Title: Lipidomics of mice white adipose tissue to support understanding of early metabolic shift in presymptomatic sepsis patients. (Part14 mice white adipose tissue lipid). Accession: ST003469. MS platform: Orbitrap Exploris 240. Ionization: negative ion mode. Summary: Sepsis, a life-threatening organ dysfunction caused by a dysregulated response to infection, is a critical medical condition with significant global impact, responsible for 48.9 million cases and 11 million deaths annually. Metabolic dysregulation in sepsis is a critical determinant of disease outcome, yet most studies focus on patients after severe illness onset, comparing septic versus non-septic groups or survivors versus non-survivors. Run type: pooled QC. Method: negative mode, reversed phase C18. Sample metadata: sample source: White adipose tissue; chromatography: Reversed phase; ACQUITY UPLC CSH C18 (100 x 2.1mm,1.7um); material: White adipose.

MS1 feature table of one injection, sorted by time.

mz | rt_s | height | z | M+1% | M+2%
1070.098 | 364 | 4.3e5 | 1 | 93 | 48
1069.098 | 364 | 3.8e5 | - | - | -
854.042 | 365 | 3.0e6 | 1 | 61 | 105
864.069 | 365 | 2.6e6 | 1 | 67 | 81
846.011 | 365 | 1.1e6 | 1 | 53 | 51
844.015 | 365 | 8.7e5 | 1 | 50 | -
817.146 | 365 | 6.6e5 | 1 | 64 | 75
880.120 | 365 | 4.9e5 | 1 | 51 | -
747.170 | 365 | 1.8e6 | 1 | 75 | 32
874.100 | 365 | 9.7e5 | 1 | 70 | 70
719.149 | 366 | 3.6e6 | 1 | 74 | 85
746.170 | 366 | 2.1e6 | - | - | -
966.104 | 367 | 3.6e6 | - | - | -
968.101 | 367 | 3.4e6 | - | - | -
970.099 | 367 | 1.5e6 | - | - | -
667.140 | 367 | 8.6e5 | 1 | 53 | -
773.206 | 367 | 2.0e6 | 1 | 65 | 84
713.145 | 367 | 1.7e6 | - | - | -
850.561 | 367 | 1.5e6 | - | - | -
669.120 | 367 | 9.4e5 | - | - | -
824.545 | 367 | 8.2e5 | - | - | -
979.133 | 367 | 8.1e5 | - | - | -
786.508 | 367 | 6.9e5 | - | - | -
821.117 | 367 | 6.1e5 | - | - | -
447.063 | 367 | 5.3e5 | - | - | -
684.172 | 368 | 2.8e6 | 1 | 71 | -
639.127 | 368 | 1.8e6 | 1 | 47 | 54
714.148 | 368 | 1.8e6 | - | - | -
567.087 | 368 | 1.2e6 | - | - | -
730.287 | 368 | 6.5e5 | - | - | -
951.177 | 369 | 1.9e6 | - | - | -
732.091 | 369 | 5.6e5 | - | - | -
227.495 | 369 | 7.0e5 | - | - | -
902.217 | 370 | 2.2e6 | - | - | -
946.203 | 370 | 1.1e6 | - | - | -
913.192 | 370 | 9.7e5 | 1 | 66 | -
288.937 | 370 | 5.6e5 | - | - | -
581.140 | 371 | 1.1e6 | - | - | -
219.557 | 371 | 9.7e5 | - | - | -
971.102 | 371 | 9.3e5 | - | - | -
315.058 | 371 | 7.5e5 | - | - | -
934.128 | 371 | 6.8e5 | - | - | -
879.327 | 371 | 2.8e6 | - | - | -
655.158 | 371 | 1.7e6 | 1 | 62 | -
203.074 | 371 | 1.5e6 | - | - | -
317.072 | 371 | 1.3e6 | - | - | -
219.308 | 371 | 1.1e6 | - | - | -
219.807 | 371 | 8.8e5 | - | - | -
219.301 | 371 | 7.3e5 | - | - | -
299.043 | 372 | 2.6e6 | - | - | -
978.130 | 372 | 2.4e6 | - | - | -
994.046 | 372 | 1.7e6 | 1 | 73 | 46
932.134 | 372 | 1.5e6 | - | - | -
880.103 | 372 | 1.4e6 | - | - | -
992.048 | 372 | 1.1e6 | 1 | 77 | -
201.071 | 372 | 1.0e6 | - | - | -
774.530 | 372 | 9.9e5 | - | - | -
1016.086 | 372 | 9.8e5 | 1 | 79 | -
960.131 | 372 | 8.6e5 | - | - | -
857.202 | 372 | 7.9e5 | - | - | -
219.551 | 372 | 7.4e5 | - | - | -
875.144 | 372 | 7.3e5 | - | - | -
908.209 | 372 | 6.7e5 | - | - | -
220.057 | 372 | 5.6e5 | - | - | -
931.136 | 373 | 1.3e6 | - | - | -
763.561 | 373 | 8.2e5 | - | - | -
219.801 | 373 | 6.8e5 | - | - | -
945.203 | 373 | 8.9e5 | - | - | -
764.563 | 373 | 8.8e5 | - | - | -
952.174 | 374 | 9.5e5 | - | - | -
808.102 | 374 | 5.9e5 | - | - | -
863.163 | 375 | 2.0e6 | 1 | 86 | 76
976.134 | 376 | 2.8e6 | 1 | 78 | -
804.196 | 376 | 1.4e6 | - | - | -
967.104 | 377 | 3.3e6 | - | - | -
969.103 | 377 | 2.2e6 | - | - | -
782.534 | 377 | 5.9e5 | - | - | -
718.481 | 377 | 3.6e6 | 1 | 51 | -
667.141 | 377 | 6.0e5 | - | - | -
730.093 | 378 | 2.6e6 | 1 | 65 | 30
736.172 | 378 | 2.0e6 | - | - | -
642.125 | 378 | 6.6e5 | - | - | -
751.157 | 379 | 5.0e5 | - | - | -
1367.350 | 380 | 3.6e6 | 1 | 115 | -
639.127 | 380 | 3.4e6 | 1 | 55 | 42
731.108 | 380 | 1.6e6 | - | - | -
203.082 | 380 | 1.4e6 | - | - | -
756.175 | 380 | 1.0e6 | - | - | -
1421.262 | 380 | 9.1e5 | - | - | -
752.153 | 380 | 5.1e5 | - | - | -
417.071 | 380 | 9.8e5 | - | - | -
594.074 | 380 | 8.2e5 | - | - | -
768.188 | 380 | 6.4e5 | - | - | -
737.169 | 380 | 5.6e5 | - | - | -
311.169 | 380 | 5.2e5 | - | - | -
389.076 | 381 | 9.5e5 | - | - | -
655.068 | 381 | 6.7e5 | - | - | -
773.068 | 381 | 5.9e5 | - | - | -
1020.019 | 381 | 5.5e5 | - | - | -
746.127 | 381 | 5.3e5 | - | - | -
773.204 | 381 | 4.3e5 | - | - | -
726.142 | 381 | 3.7e5 | - | - | -
755.175 | 382 | 1.2e6 | - | - | -
1373.345 | 382 | 1.0e6 | - | - | -
850.114 | 382 | 9.9e5 | 1 | 61 | -
757.173 | 382 | 7.7e5 | - | - | -
807.101 | 382 | 7.3e5 | - | - | -
774.067 | 382 | 6.0e5 | - | - | -
1420.261 | 382 | 5.6e5 | - | - | -
567.088 | 382 | 5.3e5 | - | - | -
806.194 | 382 | 4.4e5 | - | - | -
800.544 | 382 | 1.5e6 | 1 | 57 | -
1423.262 | 382 | 5.6e5 | - | - | -
748.166 | 383 | 3.6e6 | 1 | 45 | -
849.111 | 383 | 1.0e6 | - | - | -
725.144 | 383 | 8.7e5 | - | - | -
325.184 | 383 | 5.7e5 | - | - | -
1018.020 | 383 | 4.9e5 | 1 | 72 | -
1009.134 | 384 | 1.1e6 | 1 | 53 | 61
747.123 | 384 | 4.5e5 | - | - | -
826.560 | 384 | 3.1e6 | 1 | 54 | 19
853.135 | 384 | 8.0e5 | 1 | 66 | 104
1029.051 | 384 | 7.9e5 | 1 | 98 | 60
875.150 | 384 | 5.1e5 | - | - | -
957.150 | 384 | 4.3e5 | - | - | -
1021.020 | 384 | 3.9e5 | 1 | 89 | -
713.146 | 385 | 9.6e5 | 1 | 68 | 54
931.138 | 385 | 7.9e5 | - | - | -
1028.050 | 385 | 6.8e5 | - | - | -
812.543 | 385 | 3.6e5 | - | - | -
933.125 | 386 | 1.4e6 | 1 | 84 | 58
930.132 | 386 | 5.7e5 | - | - | -
956.144 | 386 | 3.9e5 | - | - | -
1038.079 | 386 | 3.7e5 | 1 | 97 | -
881.155 | 386 | 3.4e5 | - | - | -
967.173 | 386 | 1.1e6 | 1 | 90 | 78
570.474 | 386 | 9.2e5 | 1 | 45 | -
867.189 | 386 | 8.4e5 | 1 | 78 | -
560.445 | 386 | 3.8e5 | - | - | -
879.129 | 387 | 9.8e5 | - | - | -
1007.147 | 387 | 7.7e5 | 1 | 82 | -
712.492 | 387 | 6.2e5 | 1 | 37 | -
932.145 | 387 | 4.6e5 | - | - | -
1085.142 | 387 | 3.5e5 | 1 | 61 | -
1083.149 | 387 | 3.4e5 | - | - | -
206.973 | 388 | 1.1e6 | - | - | -
971.101 | 388 | 7.0e5 | 1 | 44 | 18
870.184 | 388 | 5.3e5 | 1 | 65 | 35
1102.068 | 388 | 4.7e5 | 1 | 77 | 110
892.085 | 388 | 4.1e5 | 1 | 77 | -
769.149 | 388 | 6.4e5 | 1 | 46 | -
979.132 | 388 | 6.1e5 | 1 | 53 | 29
788.074 | 388 | 5.3e5 | 1 | 63 | 72
936.125 | 388 | 5.0e5 | - | - | -
873.160 | 388 | 3.7e5 | 1 | 87 | -
780.042 | 388 | 3.6e5 | 1 | 61 | -
952.051 | 389 | 2.2e6 | 1 | 76 | 85
962.077 | 389 | 1.7e6 | 1 | 78 | 57
944.020 | 389 | 1.1e6 | 1 | 68 | 58
942.022 | 389 | 8.7e5 | 1 | 68 | -
894.085 | 389 | 4.5e5 | 1 | 45 | -
235.926 | 389 | 3.3e5 | - | - | -
618.450 | 390 | 5.9e5 | - | - | -
744.497 | 390 | 6.3e5 | - | - | -
864.163 | 392 | 3.7e6 | 1 | 74 | 41
749.168 | 392 | 1.9e6 | - | - | -
776.067 | 392 | 8.0e5 | - | - | -
752.158 | 393 | 1.4e6 | - | - | -
833.042 | 393 | 8.8e5 | - | - | -
827.102 | 393 | 8.8e5 | - | - | -
843.149 | 393 | 7.7e5 | - | - | -
785.100 | 393 | 5.9e5 | - | - | -
371.065 | 393 | 5.0e5 | - | - | -
831.092 | 393 | 3.6e6 | - | - | -
773.069 | 393 | 1.8e6 | 1 | 63 | -
773.145 | 393 | 8.3e5 | - | - | -
729.220 | 393 | 8.2e5 | - | - | -
611.132 | 394 | 2.4e6 | - | - | -
594.041 | 394 | 1.8e6 | - | - | -
568.088 | 394 | 1.8e6 | 1 | 49 | -
203.074 | 394 | 1.7e6 | - | - | -
1420.262 | 394 | 1.7e6 | - | - | -
1424.260 | 394 | 1.4e6 | 1 | 70 | -
841.071 | 394 | 1.2e6 | - | - | -
227.496 | 394 | 7.6e5 | - | - | -
201.071 | 395 | 1.7e6 | - | - | -
753.155 | 395 | 1.6e6 | - | - | -
613.130 | 395 | 1.3e6 | - | - | -
227.492 | 395 | 9.3e5 | - | - | -
842.146 | 395 | 8.7e5 | - | - | -
896.084 | 395 | 8.3e5 | - | - | -
781.069 | 395 | 8.0e5 | - | - | -
767.132 | 395 | 7.7e5 | - | - | -
832.043 | 395 | 7.3e5 | - | - | -
461.115 | 395 | 6.3e5 | - | - | -
813.033 | 395 | 3.0e6 | 1 | 52 | -
567.089 | 395 | 2.4e6 | - | - | -
662.108 | 395 | 2.4e6 | 1 | 63 | 30
612.133 | 395 | 1.7e6 | - | - | -
757.172 | 395 | 1.3e6 | 1 | 58 | -
725.145 | 395 | 1.0e6 | - | - | -
818.015 | 395 | 8.5e5 | - | - | -
783.100 | 395 | 6.8e5 | - | - | -
751.158 | 396 | 2.4e6 | - | - | -
1421.264 | 396 | 2.0e6 | 1 | 106 | 82
816.071 | 396 | 1.2e6 | - | - | -
741.550 | 396 | 8.5e5 | - | - | -
768.134 | 396 | 7.7e5 | - | - | -
831.045 | 396 | 7.0e5 | - | - | -
869.049 | 396 | 6.3e5 | 1 | 87 | -
844.147 | 396 | 5.7e5 | - | - | -
661.108 | 397 | 3.5e6 | - | - | -
755.174 | 397 | 2.4e6 | - | - | -
524.080 | 397 | 1.2e6 | 1 | 52 | -
878.075 | 397 | 1.1e6 | - | - | -
750.164 | 397 | 9.5e5 | - | - | -
723.144 | 397 | 3.6e6 | 1 | 46 | -
801.548 | 397 | 1.1e6 | - | - | -
1020.020 | 397 | 8.6e5 | - | - | -
832.090 | 398 | 1.6e6 | - | - | -
775.065 | 398 | 1.5e6 | - | - | -
868.047 | 398 | 8.3e5 | - | - | -
817.071 | 398 | 8.2e5 | - | - | -
756.174 | 399 | 1.7e6 | - | - | -
826.100 | 399 | 1.0e6 | 1 | 74 | -
744.496 | 399 | 7.2e5 | - | - | -
880.075 | 399 | 6.9e5 | - | - | -
800.545 | 399 | 2.2e6 | - | - | -
740.546 | 399 | 1.6e6 | - | - | -
849.112 | 400 | 1.7e6 | 1 | 85 | 82
1011.137 | 400 | 7.0e5 | - | - | -
242.943 | 400 | 6.1e5 | - | - | -
821.116 | 400 | 5.7e5 | - | - | -
866.162 | 400 | 3.4e5 | - | - | -
1067.115 | 400 | 4.6e5 | 1 | 70 | -
644.465 | 402 | 6.3e5 | - | - | -
953.122 | 402 | 2.4e6 | 1 | 94 | 82
590.197 | 402 | 4.5e5 | - | - | -
207.837 | 402 | 3.8e5 | - | - | -
882.210 | 402 | 3.6e5 | 1 | 41 | -
591.329 | 402 | 3.5e5 | 1 | 37 | -
206.973 | 403 | 3.4e6 | 1 | 6 | -
877.126 | 403 | 2.2e6 | 1 | 84 | 78
967.174 | 403 | 1.7e6 | 1 | 86 | 82
550.182 | 403 | 1.6e6 | 1 | 36 | -
556.218 | 403 | 1.2e6 | 1 | 34 | 63
387.097 | 403 | 6.1e5 | 1 | 30 | -
569.195 | 403 | 5.0e5 | - | - | -
592.194 | 403 | 4.1e5 | - | - | -
215.868 | 403 | 4.0e5 | - | - | -
205.840 | 403 | 3.4e5 | - | - | -
600.225 | 403 | 3.4e5 | 1 | 42 | 78
976.132 | 404 | 1.2e6 | - | - | -
1070.114 | 404 | 7.6e5 | 1 | 85 | 106
371.066 | 404 | 7.5e5 | 1 | 35 | 18
1081.149 | 404 | 6.7e5 | 1 | 79 | 68
235.926 | 404 | 5.8e5 | - | - | -
249.978 | 404 | 5.4e5 | - | - | -
241.056 | 404 | 5.3e5 | - | - | -
979.129 | 404 | 4.8e5 | 1 | 46 | -
224.027 | 404 | 4.3e5 | - | - | -
239.949 | 404 | 3.7e5 | - | - | -
314.078 | 404 | 8.2e5 | - | - | -
315.075 | 404 | 5.2e5 | - | - | -
221.025 | 404 | 4.8e5 | - | - | -
1019.201 | 404 | 3.9e5 | - | - | -
981.225 | 404 | 3.5e5 | 1 | 77 | 89
1095.219 | 405 | 9.4e5 | 1 | 97 | 91
1080.144 | 406 | 5.8e5 | - | - | -
1043.171 | 406 | 4.0e5 | 1 | 87 | 73
1025.162 | 406 | 3.3e5 | 1 | 76 | -
869.185 | 406 | 3.4e5 | - | - | -
694.481 | 407 | 3.3e6 | 1 | 55 | 12
962.079 | 408 | 2.4e6 | 1 | 72 | 67
977.133 | 408 | 9.9e5 | 1 | 80 | -
815.552 | 408 | 8.1e5 | 1 | 40 | -
877.524 | 408 | 4.2e5 | 1 | 57 | -
933.127 | 409 | 2.3e6 | 1 | 70 | 52
952.051 | 409 | 1.8e6 | 1 | 81 | 105
826.560 | 409 | 6.7e5 | 1 | 50 | 17
855.132 | 409 | 5.8e5 | 1 | 51 | 40
853.137 | 409 | 4.9e5 | 1 | 78 | -
942.026 | 409 | 4.1e5 | 1 | 71 | -
945.510 | 409 | 3.3e5 | 2 | 86 | -
967.103 | 410 | 1.3e6 | - | - | -
969.101 | 410 | 1.0e6 | - | - | -
944.020 | 410 | 5.5e5 | 1 | 57 | 52
880.154 | 410 | 3.8e5 | 1 | 68 | 71
932.131 | 411 | 1.5e6 | - | - | -
949.177 | 411 | 1.1e6 | 1 | 59 | 29
930.132 | 412 | 1.9e6 | - | - | -
738.507 | 412 | 9.7e5 | 1 | 51 | 14
909.549 | 412 | 8.5e5 | 1 | 53 | 20
970.100 | 412 | 6.7e5 | - | - | -
968.102 | 412 | 1.5e6 | - | - | -
801.129 | 412 | 9.0e5 | - | - | -
1036.098 | 412 | 5.2e5 | 1 | 79 | -
960.148 | 412 | 4.6e5 | 1 | 62 | -
931.130 | 413 | 2.4e6 | - | - | -
875.145 | 413 | 8.3e5 | 1 | 84 | -
918.547 | 413 | 4.6e5 | 1 | 53 | 21
929.132 | 414 | 2.3e6 | - | - | -
956.150 | 414 | 1.9e6 | 1 | 82 | 79
983.049 | 414 | 4.8e5 | 1 | 94 | -
802.128 | 414 | 6.5e5 | - | - | -
1011.127 | 415 | 2.5e6 | 1 | 50 | 26
1038.078 | 415 | 2.4e6 | 1 | 86 | 77
985.047 | 415 | 5.3e5 | - | - | -
1018.021 | 415 | 1.7e6 | 1 | 82 | -
1020.019 | 416 | 2.2e6 | 1 | 73 | 56
1146.092 | 417 | 4.6e5 | 1 | 86 | 74
1145.089 | 417 | 3.9e5 | - | - | -
750.529 | 417 | 9.0e5 | 1 | 49 | 14
1055.047 | 417 | 3.9e5 | 1 | 100 | 98
1026.068 | 421 | 8.3e5 | 1 | 86 | -
720.497 | 421 | 6.1e5 | 1 | 50 | -
892.085 | 421 | 4.0e5 | - | - | -
1102.068 | 422 | 9.9e5 | 1 | 93 | -
1092.040 | 422 | 3.9e5 | 1 | 93 | -
967.173 | 423 | 1.2e6 | 1 | 88 | 85
1104.066 | 423 | 1.2e6 | 1 | 67 | 47
876.575 | 423 | 8.9e5 | 1 | 52 | -
1083.148 | 423 | 7.5e5 | 1 | 83 | 72
1112.096 | 423 | 6.0e5 | 1 | 80 | 85
1094.037 | 423 | 5.9e5 | 1 | 76 | 70
1082.167 | 423 | 4.6e5 | - | - | -
877.125 | 423 | 1.6e6 | 1 | 81 | 74
782.638 | 423 | 1.3e6 | 1 | 45 | 13
219.845 | 423 | 5.7e5 | - | - | -
961.071 | 423 | 4.1e5 | - | - | -
221.842 | 423 | 3.7e5 | - | - | -
1081.165 | 425 | 4.8e5 | - | - | -
958.072 | 425 | 1.3e6 | 1 | 68 | 57
956.072 | 425 | 9.7e5 | 1 | 86 | -
894.087 | 427 | 4.4e5 | - | - | -
873.158 | 427 | 4.0e5 | 1 | 74 | -
834.529 | 429 | 2.5e6 | 1 | 56 | 17
888.059 | 430 | 1.9e6 | 1 | 60 | 60
886.060 | 430 | 1.4e6 | 1 | 70 | -
951.144 | 430 | 4.2e5 | 1 | 94 | -
670.482 | 431 | 5.9e5 | 1 | 45 | 14
920.164 | 431 | 4.9e5 | 1 | 73 | -
999.129 | 432 | 3.9e5 | - | - | -
956.106 | 432 | 3.9e5 | 1 | 86 | 107
743.193 | 432 | 3.6e5 | 1 | 75 | 46
854.139 | 433 | 4.4e5 | - | - | -
1000.130 | 433 | 4.2e5 | 1 | 90 | 56
916.146 | 433 | 3.6e6 | 1 | 73 | 60
815.232 | 433 | 1.5e6 | 1 | 70 | 47
859.198 | 433 | 8.4e5 | 1 | 76 | 72
930.199 | 433 | 5.2e5 | 1 | 93 | 68
853.135 | 433 | 4.7e5 | - | - | -
727.108 | 434 | 2.3e6 | 1 | 72 | 57
931.144 | 434 | 6.4e5 | 1 | 69 | 96
732.497 | 434 | 5.6e5 | 1 | 50 | 14
906.502 | 434 | 5.1e5 | 1 | 56 | -
745.121 | 434 | 4.0e5 | - | - | -
901.245 | 434 | 3.7e5 | 1 | 66 | 45
937.178 | 434 | 3.4e5 | 1 | 67 | -
891.192 | 435 | 1.3e6 | 1 | 38 | -
844.532 | 435 | 9.1e5 | 1 | 49 | 17
855.134 | 435 | 4.9e5 | 1 | 64 | 41
922.170 | 435 | 4.2e5 | - | - | -
572.489 | 435 | 3.5e5 | 1 | 34 | -
803.104 | 435 | 1.4e6 | 1 | 79 | 73
904.120 | 435 | 3.5e5 | - | - | -
952.052 | 436 | 4.7e5 | 1 | 78 | 96
801.126 | 437 | 5.0e5 | 1 | 81 | -
1008.148 | 437 | 7.2e5 | 1 | 90 | 56
1028.054 | 437 | 3.7e5 | 1 | 81 | 83
1038.080 | 438 | 3.4e5 | 1 | 89 | 77
956.068 | 439 | 3.4e5 | - | - | -
297.047 | 440 | 1.5e6 | - | - | -
953.537 | 440 | 4.7e5 | 1 | 49 | 19
371.066 | 441 | 1.1e6 | 1 | 29 | -
1027.231 | 441 | 7.9e5 | 1 | 85 | 79
1095.219 | 441 | 5.2e5 | 1 | 86 | 87
762.508 | 442 | 3.1e6 | 1 | 47 | 17
221.025 | 442 | 4.8e5 | - | - | -
871.184 | 442 | 4.5e5 | 1 | 79 | -
803.196 | 443 | 2.6e6 | 1 | 73 | 60
976.132 | 443 | 1.1e6 | 1 | 77 | 96
894.547 | 443 | 1.0e6 | 1 | 51 | 15
980.135 | 443 | 6.8e5 | 1 | 55 | 34
956.517 | 443 | 5.4e5 | 1 | 59 | 18
889.251 | 443 | 5.2e5 | 1 | 81 | 68
902.115 | 443 | 4.7e5 | 1 | 70 | -
988.167 | 443 | 4.0e5 | 1 | 75 | 70
992.067 | 443 | 3.6e5 | 1 | 90 | 82
206.973 | 445 | 3.5e6 | - | - | -
670.481 | 445 | 8.2e5 | 1 | 44 | -
210.950 | 445 | 5.7e5 | - | - | -
880.122 | 445 | 4.9e5 | 1 | 52 | 18
967.174 | 446 | 8.7e5 | 1 | 90 | 89
256.955 | 446 | 4.9e5 | - | - | -
219.845 | 446 | 4.5e5 | - | - | -
746.512 | 448 | 5.4e5 | - | - | -
1043.172 | 448 | 4.8e5 | - | - | -
721.500 | 449 | 3.5e5 | - | - | -
1044.172 | 450 | 5.0e5 | 1 | 90 | -
